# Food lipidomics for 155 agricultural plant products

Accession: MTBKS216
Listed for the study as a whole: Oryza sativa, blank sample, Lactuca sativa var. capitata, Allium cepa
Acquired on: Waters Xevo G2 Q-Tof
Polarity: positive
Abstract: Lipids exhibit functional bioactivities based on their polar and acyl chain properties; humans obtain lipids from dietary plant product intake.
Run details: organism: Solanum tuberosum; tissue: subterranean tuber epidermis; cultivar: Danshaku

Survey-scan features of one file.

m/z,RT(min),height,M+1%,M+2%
450.343,10.81,2.9e2,-,-
147.932,10.81,9.1e2,-,-
183.156,10.81,3.2e2,-,-
301.213,10.82,4.7e2,-,-
114.093,10.82,2.6e2,-,-
241.206,10.83,2.5e2,-,-
190.956,10.84,8.2e2,-,-
978.891,10.84,6.2e2,-,-
171.152,10.84,4.9e2,-,-
158.156,10.84,2.6e2,-,-
979.927,10.84,3.0e2,-,-
171.148,10.85,5.4e2,-,-
428.382,10.85,2.8e2,-,-
128.106,10.85,2.7e2,-,-
199.171,10.86,3.2e2,-,-
950.903,10.87,4.4e2,-,-
234.061,10.87,2.6e2,-,-
301.226,10.87,2.5e2,-,-
217.108,10.87,2.8e2,-,-
183.149,10.89,5.3e2,-,-
392.285,10.89,4.5e2,-,-
279.161,10.89,3.5e2,-,-
450.358,10.89,2.8e2,-,-
139.129,10.90,5.0e2,-,-
219.171,10.90,3.3e2,-,-
171.153,10.91,7.0e2,-,-
149.021,10.91,3.3e2,-,-
183.153,10.91,6.0e2,-,-
128.110,10.92,5.5e2,-,-
190.961,10.92,9.9e2,-,-
167.034,10.92,3.2e2,-,-
125.108,10.93,3.7e2,-,-
758.560,10.94,3.4e2,-,-
170.152,10.95,4.1e2,-,-
142.129,10.95,3.0e2,-,-
157.097,10.95,2.5e2,-,-
427.376,10.96,5.1e2,-,-
199.171,10.96,2.8e2,-,-
392.294,10.96,5.4e2,-,-
139.125,10.97,5.7e2,-,-
129.106,10.97,3.1e2,-,-
125.108,10.97,5.9e2,-,-
690.499,10.97,3.4e2,-,-
950.901,10.97,3.1e2,-,-
111.094,10.97,2.5e2,-,-
183.150,10.99,5.1e2,-,-
171.148,10.99,4.9e2,-,-
301.217,10.99,4.1e2,-,-
158.158,10.99,2.5e2,-,-
241.204,11.00,2.7e2,-,-
142.124,11.00,3.5e2,-,-
392.285,11.01,4.6e2,-,-
302.215,11.01,4.4e2,-,-
125.110,11.02,6.2e2,-,-
716.517,11.02,3.2e2,-,-
207.167,11.02,5.7e2,-,-
450.359,11.02,3.4e2,-,-
111.095,11.02,2.8e2,-,-
301.208,11.03,2.4e2,-,-
188.962,11.04,9.1e2,-,-
167.040,11.04,4.4e2,-,-
165.142,11.04,2.8e2,-,-
427.380,11.05,5.7e2,-,-
183.149,11.07,4.5e2,-,-
155.118,11.07,3.7e2,-,-
125.113,11.07,3.3e2,-,-
450.363,11.08,3.1e2,-,-
125.108,11.09,3.8e2,-,-
149.026,11.09,7.2e2,-,-
137.108,11.09,2.4e2,-,-
129.107,11.09,4.5e2,-,-
338.344,11.09,3.2e2,-,-
167.032,11.10,3.4e2,-,-
155.122,11.12,5.2e2,-,-
392.287,11.12,5.0e2,-,-
219.178,11.12,3.6e2,-,-
158.158,11.12,2.5e2,-,-
128.111,11.12,6.1e2,-,-
167.040,11.12,2.4e2,-,-
171.152,11.13,7.0e2,-,-
158.155,11.13,5.3e2,-,-
279.163,11.13,4.0e2,-,-
125.112,11.13,2.6e2,-,-
156.141,11.14,3.3e2,-,-
209.087,11.14,3.2e2,-,-
139.129,11.15,4.4e2,-,-
371.314,11.15,2.5e2,-,-
142.126,11.15,3.5e2,-,-
128.108,11.15,4.7e2,-,-
129.111,11.15,2.5e2,-,-
301.216,11.16,4.6e2,-,-
185.122,11.16,2.6e2,-,-
279.098,11.18,3.6e2,-,-
691.495,11.18,2.7e2,-,-
125.109,11.18,2.5e2,-,-
190.961,11.18,8.7e2,-,-
279.164,11.18,4.4e2,-,-
207.164,11.18,4.1e2,-,-
139.124,11.19,4.2e2,-,-
338.354,11.19,5.2e2,-,-
165.142,11.19,3.1e2,-,-
111.095,11.19,2.9e2,-,-
279.170,11.20,4.2e2,-,-
712.463,11.20,3.1e2,-,-
167.039,11.21,4.6e2,-,-
151.126,11.21,4.5e2,-,-
149.026,11.21,6.8e2,-,-
183.152,11.21,4.9e2,-,-
695.472,11.21,4.1e2,-,-
427.385,11.21,4.5e2,-,-
199.171,11.21,3.4e2,-,-
167.035,11.22,4.6e2,-,-
338.342,11.22,3.1e2,-,-
111.093,11.22,2.7e2,-,-
419.325,11.22,2.5e2,-,-
219.178,11.23,6.5e2,-,-
392.287,11.23,4.3e2,-,-
690.501,11.23,2.9e2,-,-
964.891,11.24,3.0e2,-,-
171.152,11.24,5.2e2,-,-
128.109,11.24,4.4e2,-,-
125.110,11.24,4.0e2,-,-
157.131,11.25,3.8e2,-,-
199.183,11.26,3.6e2,-,-
190.959,11.26,6.8e2,-,-
427.374,11.26,5.9e2,-,-
301.217,11.26,3.7e2,-,-
207.159,11.26,3.6e2,-,-
139.128,11.26,3.3e2,-,-
209.085,11.27,2.5e2,-,-
198.164,11.27,3.0e2,-,-
172.163,11.27,2.9e2,-,-
158.157,11.28,3.0e2,-,-
149.026,11.28,7.0e2,-,-
195.128,11.28,2.7e2,-,-
279.160,11.29,7.8e2,-,-
155.118,11.29,2.8e2,-,-
167.038,11.29,3.7e2,-,-
139.123,11.29,3.1e2,-,-
190.957,11.30,8.7e2,-,-
183.155,11.30,2.7e2,-,-
219.176,11.30,7.0e2,-,-
137.107,11.30,3.2e2,-,-
251.187,11.30,2.7e2,-,-
171.132,11.31,3.2e2,-,-
139.127,11.32,6.1e2,-,-
167.034,11.32,4.1e2,-,-
195.144,11.32,2.8e2,-,-
171.149,11.33,4.4e2,-,-
226.196,11.33,3.7e2,-,-
221.161,11.34,3.3e2,-,-
301.213,11.35,4.6e2,-,-
142.123,11.36,3.0e2,-,-
219.177,11.36,2.4e2,-,-
111.095,11.36,2.6e2,-,-
158.155,11.36,2.6e2,-,-
190.961,11.36,8.6e2,-,-
149.024,11.37,8.3e2,-,-
183.147,11.37,3.9e2,-,-
392.288,11.38,5.4e2,-,-
167.034,11.38,6.6e2,-,-
129.104,11.38,5.1e2,-,-
151.124,11.39,7.6e2,-,-
171.152,11.40,5.5e2,-,-
450.339,11.41,4.8e2,-,-
139.128,11.41,4.3e2,-,-
279.164,11.41,4.2e2,-,-
279.089,11.41,2.7e2,-,-
155.120,11.42,4.9e2,-,-
149.028,11.42,3.4e2,-,-
156.144,11.42,2.7e2,-,-
128.110,11.43,6.0e2,-,-
207.160,11.44,3.1e2,-,-
111.098,11.44,2.7e2,-,-
248.168,11.44,5.1e2,-,-
309.228,11.45,2.7e2,-,-
111.091,11.45,2.8e2,-,-
198.163,11.46,3.5e2,-,-
183.152,11.46,7.9e2,-,-
139.124,11.46,4.2e2,-,-
279.156,11.46,3.4e2,-,-
209.082,11.46,5.3e2,-,-
125.107,11.47,3.5e2,-,-
251.174,11.47,3.3e2,-,-
338.339,11.48,3.2e2,-,-
188.962,11.49,7.2e2,-,-
158.158,11.49,2.7e2,-,-
207.157,11.49,2.6e2,-,-
450.339,11.49,5.5e2,-,-
151.119,11.49,3.4e2,-,-
284.226,11.49,2.9e2,-,-
301.219,11.49,4.5e2,-,-
129.107,11.50,3.6e2,-,-
190.961,11.51,9.0e2,-,-
251.188,11.51,3.4e2,-,-
942.893,11.51,3.2e2,-,-
171.156,11.52,6.0e2,-,-
139.126,11.52,5.3e2,-,-
137.107,11.52,4.6e2,-,-
419.318,11.52,4.6e2,-,-
163.129,11.52,2.7e2,-,-
147.935,11.52,8.3e2,-,-
169.127,11.52,2.8e2,-,-
371.317,11.52,2.5e2,-,-
183.151,11.52,4.7e2,-,-
285.222,11.53,3.1e2,-,-
450.350,11.53,3.4e2,-,-
158.158,11.55,2.5e2,-,-
128.111,11.55,5.1e2,-,-
114.094,11.55,3.3e2,-,-
199.173,11.55,3.2e2,-,-
188.963,11.56,7.7e2,-,-
427.372,11.56,4.2e2,-,-
167.037,11.56,3.6e2,-,-
171.150,11.56,5.7e2,-,-
147.929,11.57,8.8e2,-,-
427.391,11.57,2.7e2,-,-
190.962,11.57,8.4e2,-,-
128.107,11.57,3.5e2,-,-
450.350,11.58,3.3e2,-,-
279.155,11.58,3.0e2,-,-
392.281,11.58,4.8e2,-,-
125.110,11.59,4.3e2,-,-
207.163,11.60,4.9e2,-,-
392.275,11.60,3.3e2,-,-
413.256,11.60,2.7e2,-,-
221.085,11.60,2.6e2,-,-
427.381,11.61,4.6e2,-,-
392.285,11.62,3.0e2,-,-
128.105,11.63,5.5e2,-,-
129.105,11.63,4.7e2,-,-
137.108,11.63,2.6e2,-,-
158.153,11.64,2.9e2,-,-
199.173,11.64,2.7e2,-,-
170.122,11.64,5.6e2,-,-
190.960,11.66,7.6e2,-,-
171.157,11.66,3.6e2,-,-
167.031,11.66,5.0e2,-,-
392.292,11.66,3.6e2,-,-
155.120,11.66,5.1e2,-,-
125.108,11.66,2.8e2,-,-
167.040,11.67,2.9e2,-,-
219.177,11.67,2.9e2,-,-
158.157,11.68,3.1e2,-,-
207.167,11.68,2.5e2,-,-
156.137,11.68,2.5e2,-,-
183.151,11.69,5.2e2,-,-
149.024,11.69,7.6e2,-,-
171.134,11.70,5.4e2,-,-
392.287,11.70,3.8e2,-,-
147.933,11.70,1.0e3,-,-
188.959,11.70,9.0e2,-,-
199.167,11.71,2.9e2,-,-
450.363,11.71,2.8e2,-,-
251.126,11.72,5.8e2,-,-
207.152,11.72,3.5e2,-,-
128.106,11.72,2.6e2,-,-
114.094,11.72,3.2e2,-,-
167.031,11.73,4.6e2,-,-
517.299,11.73,2.7e2,-,-
183.145,11.74,3.7e2,-,-
427.376,11.74,4.8e2,45,-
156.134,11.74,3.0e2,-,-
427.381,11.75,6.9e2,-,-
251.180,11.75,3.1e2,-,-
183.152,11.76,4.5e2,-,-
714.493,11.76,3.8e2,-,-
155.118,11.76,5.1e2,-,-
199.169,11.76,2.9e2,-,-
128.108,11.77,4.9e2,-,-
167.032,11.77,4.7e2,-,-
137.109,11.77,3.4e2,-,-
167.036,11.78,5.7e2,-,-
392.271,11.78,3.1e2,-,-
183.147,11.78,3.9e2,-,-
151.127,11.79,5.1e2,-,-
171.150,11.79,4.2e2,-,-
338.342,11.79,2.6e2,-,-
125.111,11.79,2.5e2,-,-
279.166,11.80,3.4e2,-,-
992.977,11.80,2.9e2,-,-
248.165,11.80,2.7e2,-,-
129.109,11.80,2.5e2,-,-
188.961,11.81,7.0e2,-,-
128.107,11.81,4.6e2,-,-
167.039,11.82,2.9e2,-,-
147.936,11.82,8.0e2,-,-
183.151,11.83,5.6e2,-,-
207.163,11.83,2.7e2,-,-
139.124,11.84,4.3e2,-,-
137.106,11.85,3.1e2,-,-
427.375,11.85,5.1e2,-,-
155.121,11.86,6.0e2,-,-
128.110,11.86,4.3e2,-,-
198.160,11.86,3.6e2,-,-
436.344,11.86,2.9e2,-,-
158.155,11.86,2.9e2,-,-
235.169,11.87,2.7e2,-,-
714.506,11.87,2.8e2,-,-
114.093,11.88,5.4e2,-,-
158.151,11.88,3.8e2,-,-
782.566,11.88,3.5e2,-,-
171.150,11.88,5.0e2,-,-
149.933,11.89,8.6e2,-,-
190.958,11.89,7.4e2,-,-
217.109,11.89,4.2e2,-,-
167.036,11.89,4.1e2,-,-
142.128,11.89,3.6e2,-,-
125.109,11.89,3.5e2,-,-
129.100,11.90,2.8e2,-,-
450.361,11.90,2.7e2,-,-
184.147,11.90,2.4e2,-,-
392.280,11.90,6.7e2,-,-
147.932,11.91,9.2e2,-,-
392.286,11.91,7.0e2,-,-
183.152,11.91,4.0e2,-,-
142.121,11.91,3.1e2,-,-
207.159,11.91,2.5e2,-,-
519.305,11.92,2.8e2,-,-
183.146,11.93,3.4e2,-,-
450.348,11.94,3.2e2,-,-
338.346,11.94,2.6e2,-,-
169.122,11.95,4.0e2,-,-
170.150,11.95,4.4e2,-,-
167.032,11.95,3.0e2,-,-
301.217,11.97,3.6e2,-,-
151.125,11.97,5.0e2,-,-
690.502,11.97,3.4e2,-,-
111.093,11.97,4.5e2,-,-
171.153,11.98,5.7e2,-,-
392.293,11.98,3.2e2,-,-
155.120,11.99,4.3e2,-,-
128.104,11.99,4.4e2,-,-
251.127,11.99,2.9e2,-,-
183.151,12.00,6.6e2,-,-
147.935,12.00,6.3e2,-,-
301.212,12.00,4.1e2,-,-
207.156,12.00,2.7e2,-,-
427.377,12.00,6.1e2,-,-
128.110,12.00,4.1e2,-,-
279.162,12.00,3.2e2,-,-
156.141,12.02,3.0e2,-,-
128.106,12.03,5.1e2,-,-
171.151,12.03,5.0e2,-,-
190.962,12.03,6.8e2,-,-
167.034,12.03,6.1e2,-,-
450.350,12.03,3.4e2,-,-
207.161,12.04,3.4e2,-,-
392.286,12.05,5.6e2,-,-
149.930,12.06,8.0e2,-,-
253.184,12.06,4.8e2,-,-
279.151,12.06,2.8e2,-,-
190.956,12.06,4.8e2,-,-
137.110,12.06,2.6e2,-,-
155.122,12.06,2.5e2,-,-
279.091,12.06,3.6e2,-,-
151.127,12.08,6.1e2,-,-
128.108,12.08,5.1e2,-,-
155.114,12.08,2.5e2,-,-
301.216,12.09,5.1e2,-,-
251.128,12.09,3.5e2,-,-
199.170,12.11,2.8e2,-,-
338.341,12.11,2.8e2,-,-
139.120,12.11,3.0e2,-,-
149.023,12.12,9.3e2,-,-
129.103,12.12,5.1e2,-,-
207.164,12.12,2.8e2,-,-
248.168,12.12,2.5e2,-,-
142.123,12.12,5.1e2,-,-
125.105,12.12,2.9e2,-,-
188.960,12.13,8.5e2,-,-
151.125,12.15,5.2e2,-,-
199.167,12.15,4.3e2,-,-
338.347,12.16,3.6e2,-,-
158.158,12.16,3.0e2,-,-
151.114,12.16,2.5e2,-,-
413.260,12.16,5.1e2,-,-
392.290,12.17,5.1e2,-,-
125.109,12.17,3.7e2,-,-
714.499,12.17,2.5e2,-,-
149.027,12.18,6.3e2,-,-
167.036,12.18,4.8e2,-,-
427.380,12.19,6.3e2,-,-
151.123,12.19,3.8e2,-,-
279.162,12.19,3.8e2,-,-
185.111,12.19,3.9e2,-,-
279.156,12.19,2.6e2,-,-
128.109,12.20,5.6e2,-,-
137.108,12.20,2.7e2,-,-
188.959,12.20,9.5e2,-,-
129.103,12.21,5.9e2,-,-
450.349,12.21,2.8e2,-,-
125.112,12.21,2.4e2,-,-
301.215,12.22,4.1e2,-,-
155.118,12.22,4.0e2,-,-
199.172,12.22,3.3e2,-,-
137.112,12.22,2.6e2,-,-
157.131,12.23,2.5e2,-,-
188.953,12.24,6.9e2,-,-
209.084,12.24,2.8e2,-,-
